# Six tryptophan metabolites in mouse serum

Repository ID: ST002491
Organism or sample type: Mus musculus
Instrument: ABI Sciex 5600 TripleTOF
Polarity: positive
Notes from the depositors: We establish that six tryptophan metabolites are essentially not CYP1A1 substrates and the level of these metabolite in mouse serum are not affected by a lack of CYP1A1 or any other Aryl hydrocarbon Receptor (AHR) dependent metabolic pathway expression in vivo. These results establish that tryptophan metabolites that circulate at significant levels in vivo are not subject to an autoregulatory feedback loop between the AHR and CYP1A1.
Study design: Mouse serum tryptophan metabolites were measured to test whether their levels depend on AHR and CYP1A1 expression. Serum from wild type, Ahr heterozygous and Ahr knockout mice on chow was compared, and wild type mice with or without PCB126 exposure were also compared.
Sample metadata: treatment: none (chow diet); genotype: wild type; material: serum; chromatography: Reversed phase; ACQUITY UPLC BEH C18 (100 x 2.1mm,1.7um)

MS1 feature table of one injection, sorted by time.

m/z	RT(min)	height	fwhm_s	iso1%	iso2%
960.083	8.16	3.3e2	18	127	-
953.983	8.16	3.3e2	28	-	-
991.410	8.16	3.3e2	16	-	-
996.099	8.16	2.7e2	16	-	-
313.126	8.16	2.5e2	21	-	-
523.305	8.20	2.1e3	16	-	-
990.604	8.20	5.5e2	18	89	-
896.554	8.20	4.8e2	16	-	-
918.168	8.20	4.8e2	18	66	-
874.141	8.20	4.8e2	16	-	-
984.804	8.20	4.4e2	18	-	-
873.942	8.20	3.6e2	16	-	-
299.145	8.20	3.4e2	16	-	-
995.111	8.20	3.4e2	26	-	-
943.783	8.20	3.0e2	21	-	-
227.127	8.25	1.8e3	13	-	-
405.244	8.25	1.1e3	18	-	-
940.577	8.25	1.0e3	21	-	-
918.566	8.25	8.3e2	21	37	46
215.127	8.25	7.8e2	16	-	-
985.004	8.25	7.3e2	10	-	-
940.779	8.25	7.1e2	16	-	-
985.410	8.25	7.0e2	16	-	-
985.206	8.25	7.0e2	16	-	-
918.769	8.25	6.9e2	16	-	-
962.591	8.25	6.8e2	18	-	-
962.794	8.25	6.7e2	23	-	-
940.986	8.25	6.3e2	13	-	-
962.996	8.25	6.3e2	23	-	-
987.606	8.25	6.2e2	21	-	-
896.154	8.25	5.8e2	13	-	-
965.591	8.25	4.9e2	26	85	-
963.394	8.25	4.8e2	21	-	-
999.602	8.25	4.8e2	34	-	-
941.178	8.25	4.7e2	18	-	-
948.582	8.25	3.9e2	16	-	-
918.971	8.25	3.7e2	13	-	-
878.542	8.25	3.6e2	16	-	-
965.793	8.25	3.3e2	26	-	-
929.072	8.25	3.2e2	18	-	-
852.524	8.25	3.1e2	26	-	-
970.390	8.25	2.9e2	18	-	-
311.145	8.29	2.0e3	8	-	-
271.153	8.29	8.4e2	16	-	-
921.374	8.29	4.7e2	13	-	-
943.576	8.29	4.7e2	31	-	-
969.094	8.29	4.7e2	13	-	-
988.000	8.29	4.5e2	18	-	-
990.002	8.29	3.0e2	23	-	-
967.253	8.29	2.4e2	13	-	-
327.176	8.33	2.5e3	10	-	-
987.780	8.33	4.8e2	23	-	-
985.813	8.33	4.4e2	18	-	-
951.086	8.33	4.3e2	10	-	-
990.094	8.33	3.0e2	21	-	-
281.135	8.38	8.5e2	10	-	-
416.994	8.38	7.7e2	16	-	-
367.022	8.38	7.1e2	18	-	-
991.351	8.38	5.5e2	13	-	-
925.955	8.38	3.2e2	10	-	-
83.996	8.38	2.5e2	28	-	-
934.075	8.38	2.4e2	16	-	-
124.964	8.38	2.3e2	13	-	-
567.333	8.42	1.7e3	13	38	-
449.270	8.42	1.5e3	21	35	-
209.117	8.42	1.5e3	8	-	-
298.050	8.42	6.0e2	13	-	-
951.575	8.42	6.0e2	31	-	-
938.577	8.42	5.8e2	31	-	-
545.353	8.42	4.7e2	8	-	-
323.059	8.42	4.2e2	8	-	-
997.768	8.42	3.6e2	18	-	-
444.316	8.42	3.0e2	10	-	-
118.085	8.42	2.6e2	13	-	-
197.114	8.46	1.2e3	8	-	-
982.100	8.46	3.3e2	21	-	-
920.759	8.46	2.8e2	23	-	-
976.100	8.46	2.7e2	16	-	-
975.422	8.46	2.3e2	10	-	-
157.121	8.51	1.5e3	8	-	-
293.135	8.51	2.0e2	16	-	-
488.167	8.59	3.9e2	21	-	-
225.109	8.63	2.9e3	10	-	-
611.358	8.63	1.9e3	13	-	-
266.127	8.63	1.8e3	16	-	-
287.185	8.63	1.7e3	8	-	-
276.093	8.63	1.1e3	13	-	-
121.100	8.63	1.0e3	16	-	-
274.915	8.63	1.0e3	13	-	-
298.072	8.63	8.0e2	21	-	-
193.122	8.63	7.9e2	10	-	-
535.240	8.63	6.8e2	13	-	-
403.227	8.63	4.2e2	16	-	-
493.297	8.68	2.8e3	21	-	-
545.221	8.68	2.6e3	13	-	-
836.319	8.68	2.2e3	13	-	-
228.422	8.68	2.1e3	13	-	-
560.243	8.68	2.0e3	13	-	-
569.198	8.68	1.9e3	13	-	-
153.090	8.68	1.8e3	18	-	-
234.555	8.68	1.6e3	13	-	-
327.177	8.68	1.6e3	21	-	-
372.101	8.68	1.2e3	23	-	-
543.985	8.68	6.8e2	13	-	-
313.162	8.72	1.0e3	16	-	-
112.955	8.72	9.3e2	111	-	-
305.068	8.76	1.1e3	16	-	-
389.084	8.76	8.6e2	13	-	-
236.167	8.76	1.8e2	34	-	-
55.009	8.76	1.8e2	34	-	-
655.386	8.81	1.8e3	10	-	-
494.300	8.81	1.0e3	23	-	-
391.282	8.81	9.4e2	21	-	-
532.368	8.81	7.4e2	18	-	-
391.195	8.85	8.7e2	10	-	-
124.964	8.85	3.3e2	44	-	-
209.115	8.89	2.2e3	10	-	-
537.322	8.89	1.9e3	18	31	-
293.136	8.98	1.6e3	13	-	-
333.153	8.98	1.5e3	8	-	-
355.170	8.98	1.0e3	13	-	-
255.156	8.98	8.3e2	13	-	-
215.126	8.98	5.8e2	16	-	-
316.211	8.98	4.2e2	13	-	-
237.109	8.98	3.3e2	18	-	-
315.178	8.98	2.9e2	26	-	-
325.162	9.02	8.9e2	16	-	-
297.167	9.02	7.6e2	13	-	-
341.157	9.02	7.1e2	10	-	-
699.409	9.02	5.5e2	13	54	-
326.162	9.02	4.4e2	13	-	-
309.129	9.02	4.3e2	18	-	-
361.200	9.02	3.7e2	13	-	-
117.934	9.02	2.8e2	41	-	-
251.125	9.07	1.1e3	16	-	-
399.161	9.07	7.9e2	21	-	-
419.259	9.07	4.7e2	21	28	-
359.169	9.07	3.6e2	16	-	-
576.393	9.07	3.4e2	21	-	-
208.943	9.07	2.3e2	39	-	-
307.151	9.07	1.8e2	31	-	-
581.348	9.11	2.0e3	16	30	-
559.365	9.11	5.8e2	16	-	-
560.377	9.11	1.9e2	13	-	-
122.963	9.11	1.7e2	34	-	-
341.193	9.15	2.5e3	8	-	-
301.200	9.15	1.7e3	10	-	-
158.960	9.15	1.2e3	73	-	-
139.111	9.15	1.1e3	13	-	-
222.146	9.15	1.1e3	10	-	-
171.101	9.15	7.2e2	10	-	-
157.123	9.15	4.1e2	10	-	-
261.108	9.15	3.6e2	13	-	-
197.116	9.15	3.0e2	23	-	-
53.013	9.15	1.5e2	75	-	-
236.940	9.15	1.3e2	34	-	-
516.296	9.20	1.7e3	31	-	-
241.143	9.20	1.0e3	16	-	-
297.130	9.20	6.4e2	10	-	-
874.979	9.20	4.7e2	13	-	-
337.162	9.20	4.0e2	23	-	-
874.727	9.20	3.3e2	16	142	-
999.249	9.20	3.3e2	28	-	-
413.266	9.20	2.3e2	21	-	-
126.960	9.20	2.0e2	39	-	-
854.217	9.24	2.7e3	13	-	-
759.193	9.24	2.7e3	13	-	-
853.841	9.24	2.7e3	13	73	-
975.960	9.24	2.3e3	13	-	-
975.818	9.24	2.2e3	13	-	-
759.082	9.24	2.0e3	13	121	-
976.105	9.24	1.9e3	13	-	-
853.717	9.24	1.6e3	13	23	-
975.673	9.24	1.6e3	13	22	-
759.527	9.24	1.3e3	13	-	-
277.141	9.24	1.3e3	18	-	-
758.970	9.24	1.3e3	10	194	-
854.467	9.24	1.2e3	13	-	-
683.375	9.24	1.1e3	13	-	-
683.474	9.24	9.0e2	13	-	-
259.153	9.24	8.9e2	10	-	-
413.177	9.24	8.8e2	16	-	-
976.390	9.24	8.2e2	10	-	-
854.593	9.24	7.6e2	10	-	-
373.184	9.24	7.3e2	16	-	-
875.106	9.24	6.0e2	10	-	-
233.114	9.24	5.7e2	13	-	-
778.095	9.24	4.4e2	10	-	-
998.972	9.24	3.2e2	10	-	-
621.340	9.24	3.1e2	13	-	-
875.349	9.24	3.0e2	18	-	-
265.141	9.24	3.0e2	18	-	-
700.180	9.24	2.7e2	10	-	-
683.776	9.24	2.5e2	10	-	-
777.307	9.24	2.3e2	13	137	-
56.011	9.24	1.7e2	67	-	-
976.247	9.28	1.4e3	13	-	-
625.374	9.28	1.3e3	18	31	-
387.199	9.28	1.2e3	16	-	-
975.531	9.28	9.5e2	13	-	-
405.214	9.28	7.7e2	16	-	-
535.309	9.28	4.5e2	16	-	-
237.108	9.28	4.3e2	13	-	-
603.390	9.28	3.5e2	16	-	-
621.432	9.28	3.2e2	16	-	-
324.183	9.28	3.1e2	16	-	-
620.418	9.28	2.5e2	16	-	-
309.201	9.28	1.9e2	16	-	-
267.157	9.28	1.7e2	26	-	-
235.128	9.28	1.4e2	16	-	-
327.140	9.33	1.2e3	16	-	-
281.171	9.33	4.8e2	23	-	-
335.124	9.33	3.8e2	26	-	-
990.099	9.33	2.8e2	23	-	-
441.304	9.33	2.0e2	16	-	-
289.140	9.33	1.9e2	10	-	-
309.168	9.33	1.7e2	36	-	-
463.285	9.37	1.0e3	18	-	-
273.168	9.37	5.3e2	10	-	-
346.195	9.37	3.9e2	13	-	-
639.353	9.37	3.6e2	16	-	-
255.158	9.37	3.5e2	16	-	-
227.126	9.37	2.1e2	23	-	-
185.115	9.37	1.8e2	23	-	-
369.187	9.41	1.5e3	10	-	-
669.398	9.41	9.6e2	16	50	-
517.300	9.41	6.1e2	31	-	-
224.124	9.41	5.3e2	8	-	-
311.183	9.41	4.1e2	18	-	-
186.956	9.41	1.4e2	21	-	-
237.147	9.45	7.7e2	13	-	-
60.044	9.45	1.6e2	83	-	-
498.285	9.50	2.7e3	16	35	-
251.124	9.50	2.6e3	10	-	-
538.279	9.50	2.2e3	16	40	11
211.132	9.50	1.0e3	10	-	-
462.265	9.50	1.0e3	16	-	-
507.310	9.50	9.6e2	21	36	-
560.260	9.50	7.8e2	16	37	-
417.243	9.50	5.2e2	18	-	-
569.207	9.50	5.0e2	16	-	-
554.244	9.50	4.2e2	18	-	-
664.445	9.50	4.0e2	13	-	-
713.424	9.54	8.5e2	16	-	-
341.192	9.54	7.8e2	21	-	-
518.294	9.54	3.2e2	16	-	-
708.467	9.54	2.1e2	10	-	-
533.324	9.54	2.0e2	16	-	-
215.126	9.58	2.3e3	10	-	-
400.079	9.58	1.1e3	8	-	-
546.376	9.58	2.7e2	18	-	-
299.120	9.63	2.4e3	13	-	-
333.885	9.63	1.4e3	13	-	-
207.137	9.63	8.2e2	10	-	-
288.037	9.63	8.1e2	8	-	-
339.177	9.63	6.6e2	16	-	-
241.142	9.63	5.8e2	21	-	-
247.691	9.63	4.9e2	10	-	-
350.057	9.63	4.7e2	10	-	-
368.207	9.63	3.1e2	13	-	-
293.134	9.63	2.8e2	52	-	-
371.101	9.67	1.9e3	10	-	-
223.131	9.67	1.8e3	10	-	-
355.173	9.67	1.7e3	10	-	-
551.337	9.67	1.5e3	16	-	-
297.166	9.67	1.5e3	13	-	-
413.175	9.67	1.3e3	18	-	-
461.268	9.67	1.2e3	8	-	-
373.187	9.67	9.6e2	10	-	-
335.126	9.67	5.5e2	26	-	-
89.939	9.67	4.3e2	21	-	-
215.101	9.67	2.2e2	28	-	-
113.962	9.71	2.1e2	73	-	-
369.187	9.76	1.7e3	13	18	-
315.086	9.76	1.1e3	16	-	-
139.111	9.76	7.9e2	16	-	-
496.270	9.76	6.5e2	36	-	-
181.122	9.80	2.6e3	8	-	-
316.084	9.80	1.7e3	10	-	-
261.107	9.80	1.0e3	8	-	-
265.139	9.80	6.9e2	36	-	-
247.130	9.80	5.7e2	16	-	-
536.264	9.80	5.7e2	13	-	-
307.084	9.80	3.9e2	13	-	-
590.410	9.80	3.9e2	18	-	-
972.128	9.80	3.3e2	16	-	-
413.210	9.80	2.9e2	16	-	-
279.156	9.80	2.6e2	57	-	-
311.145	9.84	2.7e3	13	-	-
288.187	9.84	1.6e3	13	20	-
595.363	9.84	1.5e3	18	20	-
514.280	9.84	1.0e3	13	-	-
757.449	9.84	1.0e3	18	-	-
275.125	9.84	7.9e2	13	-	-
847.423	9.84	5.1e2	10	-	-
931.663	9.84	4.6e2	18	161	-
847.050	9.84	4.6e2	16	-	-
309.168	9.84	4.0e2	52	-	-
573.379	9.84	3.5e2	18	-	-
235.131	9.84	3.5e2	28	-	-
299.183	9.84	3.3e2	28	-	-
118.086	9.84	3.0e2	85	-	-
392.286	9.84	2.8e2	39	-	-
163.075	9.84	2.7e2	23	-	-
208.942	9.84	2.3e2	34	-	-
350.253	9.89	1.4e3	18	-	-
117.934	9.89	1.8e2	21	-	-
125.095	9.93	2.0e3	13	-	-
639.388	9.93	1.2e3	16	42	-
157.121	9.93	1.1e3	8	-	-
389.250	9.93	5.7e2	16	-	-
171.100	9.93	4.4e2	10	-	-
634.433	9.93	4.3e2	10	-	-
801.478	9.93	3.3e2	13	-	-
355.068	9.93	3.2e2	34	-	-
434.246	9.97	3.3e2	21	-	-
124.964	9.97	3.0e2	36	-	-
162.075	9.97	2.6e2	127	-	-
186.954	9.97	1.6e2	18	-	-
549.321	10.02	7.8e2	18	-	-
307.150	10.02	3.3e2	39	-	-
932.462	10.10	2.8e3	8	-	-
932.663	10.10	2.6e3	8	-	-
932.361	10.10	2.5e3	8	-	-
845.421	10.10	2.2e3	8	-	-
932.262	10.10	2.0e3	13	14	-
972.137	10.10	2.0e3	13	88	-
946.469	10.10	1.9e3	8	-	-
972.028	10.10	1.8e3	10	107	-
946.369	10.10	1.7e3	10	-	-
946.671	10.10	1.6e3	8	-	-
932.163	10.10	1.4e3	16	-	-
847.877	10.10	1.4e3	8	-	-
211.132	10.10	1.3e3	13	-	-
932.864	10.10	1.3e3	10	28	-
971.918	10.10	1.3e3	13	163	-
233.113	10.10	1.2e3	13	-	-
946.771	10.10	1.2e3	8	-	-
935.459	10.10	1.1e3	8	-	-
775.723	10.10	1.1e3	10	-	-
934.562	10.10	1.1e3	8	-	-
934.657	10.10	1.0e3	8	-	-
935.756	10.10	9.8e2	13	-	-
932.066	10.10	8.6e2	10	69	53
934.364	10.10	8.4e2	10	-	-
934.458	10.10	8.3e2	10	72	-
946.172	10.10	8.3e2	8	-	-
971.805	10.10	6.2e2	16	-	-
935.255	10.10	5.3e2	8	-	-
931.963	10.10	5.3e2	16	-	-
425.168	10.10	4.4e2	18	-	-
931.870	10.10	3.5e2	13	-	-
678.458	10.10	2.7e2	16	-	-
935.856	10.15	8.8e2	10	-	-
932.967	10.15	7.9e2	13	-	-
683.415	10.15	6.5e2	18	44	-
343.173	10.19	1.9e3	16	-	-
343.209	10.19	1.1e3	8	-	-
255.158	10.19	9.2e2	21	-	-
727.442	10.23	6.0e2	18	-	-
355.171	10.23	5.0e2	10	-	-
353.197	10.23	4.5e2	21	-	-
273.169	10.28	2.2e3	8	-	-
83.996	10.28	3.0e2	91	-	-
980.801	10.28	2.9e2	21	-	-
397.229	10.32	5.0e2	16	-	-
873.926	10.36	2.5e3	10	-	-
988.145	10.36	1.8e3	16	259	-
975.694	10.36	1.4e3	18	141	-
960.469	10.36	1.2e3	10	-	-
960.690	10.36	1.2e3	10	-	-
989.035	10.36	1.2e3	18	-	-
972.360	10.36	1.1e3	13	-	-
982.459	10.36	1.0e3	10	-	-
978.356	10.36	7.7e2	10	148	-
985.131	10.36	7.6e2	10	-	-
980.569	10.36	7.3e2	18	-	-
980.687	10.36	7.1e2	16	-	-
991.030	10.36	6.8e2	16	-	-
981.905	10.36	6.3e2	13	-	-
980.024	10.36	6.2e2	18	-	-
972.149	10.36	5.9e2	21	-	-
993.583	10.36	4.6e2	16	-	-
985.456	10.36	4.6e2	21	-	-
994.024	10.36	3.8e2	18	-	-
976.687	10.40	2.4e3	10	50	47
975.357	10.40	2.2e3	10	-	-
214.179	10.40	2.1e3	10	-	-
975.469	10.40	2.1e3	10	-	-
972.472	10.40	1.7e3	10	-	-
977.019	10.40	1.4e3	10	52	49
975.908	10.40	1.3e3	10	192	-
967.489	10.40	1.2e3	13	-	-
977.469	10.40	1.1e3	21	122	-
975.799	10.40	1.1e3	10	201	-
978.579	10.40	8.7e2	16	142	-
983.247	10.40	8.4e2	16	-	-
973.925	10.40	8.3e2	18	-	-
982.573	10.40	8.2e2	10	-	-
982.353	10.40	8.1e2	16	-	-
